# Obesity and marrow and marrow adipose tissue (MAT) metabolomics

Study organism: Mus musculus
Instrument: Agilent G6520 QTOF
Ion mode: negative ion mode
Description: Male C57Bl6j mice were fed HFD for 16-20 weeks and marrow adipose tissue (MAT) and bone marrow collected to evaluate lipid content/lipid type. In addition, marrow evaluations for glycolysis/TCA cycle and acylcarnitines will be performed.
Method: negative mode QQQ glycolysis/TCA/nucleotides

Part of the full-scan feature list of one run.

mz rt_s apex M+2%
731.339 96 1.9e3 -
543.229 97 3.5e3 -
617.268 97 2.9e3 -
657.301 97 2.5e3 -
641.298 97 2.4e3 -
417.326 97 2.3e3 -
601.269 97 2.1e3 -
493.234 97 1.9e3 -
469.194 97 1.9e3 -
539.241 97 1.9e3 -
659.305 97 1.8e3 -
483.205 98 2.2e3 -
599.270 98 2.1e3 -
615.278 98 1.8e3 -
655.313 99 1.8e3 -
132.870 101 4.1e3 -
543.281 101 2.9e3 -
415.183 101 2.2e3 -
360.145 101 1.9e3 -
249.037 102 1.9e4 -
345.093 102 1.1e4 46
388.137 102 5.5e3 -
502.257 102 4.9e3 -
339.038 102 4.1e3 49
288.071 102 3.7e3 -
329.097 102 3.4e3 -
390.133 102 2.9e3 -
431.185 102 2.8e3 -
474.247 102 2.8e3 -
516.274 102 2.7e3 -
500.254 102 2.6e3 -
460.238 102 2.3e3 -
528.279 102 2.2e3 -
372.138 102 2.1e3 -
559.282 102 2.0e3 -
555.283 102 1.7e3 -
250.049 102 1.7e3 -
274.055 103 1.0e4 36
529.290 103 5.9e3 -
486.254 103 5.1e3 -
488.274 103 4.5e3 -
331.107 103 4.4e3 -
316.067 103 3.2e3 -
530.304 103 3.1e3 -
504.271 103 2.8e3 -
304.066 103 2.7e3 -
445.228 103 2.5e3 -
490.276 103 2.4e3 -
141.019 103 2.2e3 -
459.209 103 1.8e3 -
374.147 103 1.8e3 -
325.024 104 9.0e3 46
470.259 104 6.5e3 -
472.252 104 3.9e3 -
389.129 104 3.6e3 -
531.289 104 3.6e3 -
458.224 104 2.0e3 -
544.289 104 2.0e3 -
461.271 105 7.4e3 -
501.264 105 4.5e3 -
513.294 105 4.1e3 -
174.956 105 3.5e3 -
663.347 105 3.3e3 -
753.380 105 2.0e3 -
419.211 105 1.8e3 -
333.120 105 1.7e3 -
532.299 105 1.7e3 -
697.347 106 3.5e3 88
727.358 106 3.4e3 -
462.267 106 2.5e3 -
164.838 106 2.4e3 -
739.364 106 1.8e3 -
544.281 106 1.7e3 -
160.844 107 7.1e3 -
162.841 107 7.1e3 -
627.296 107 2.6e3 -
755.373 107 2.3e3 -
681.342 107 2.0e3 -
484.231 107 1.8e3 -
757.364 107 1.8e3 -
725.356 107 1.7e3 -
541.255 108 3.8e3 -
446.237 108 2.5e3 -
473.251 108 2.4e3 -
503.276 109 6.4e3 -
539.250 109 2.8e3 -
531.280 109 2.7e3 -
661.341 109 2.0e3 -
672.326 110 1.8e3 -
635.354 111 3.3e3 -
423.179 111 2.6e3 -
431.193 111 2.4e3 -
495.222 111 2.3e3 -
487.284 112 1.4e4 50
451.204 112 1.9e3 -
553.255 113 3.4e3 -
444.242 113 3.1e3 -
711.346 113 1.8e3 -
769.376 113 1.8e3 -
719.343 113 1.8e3 -
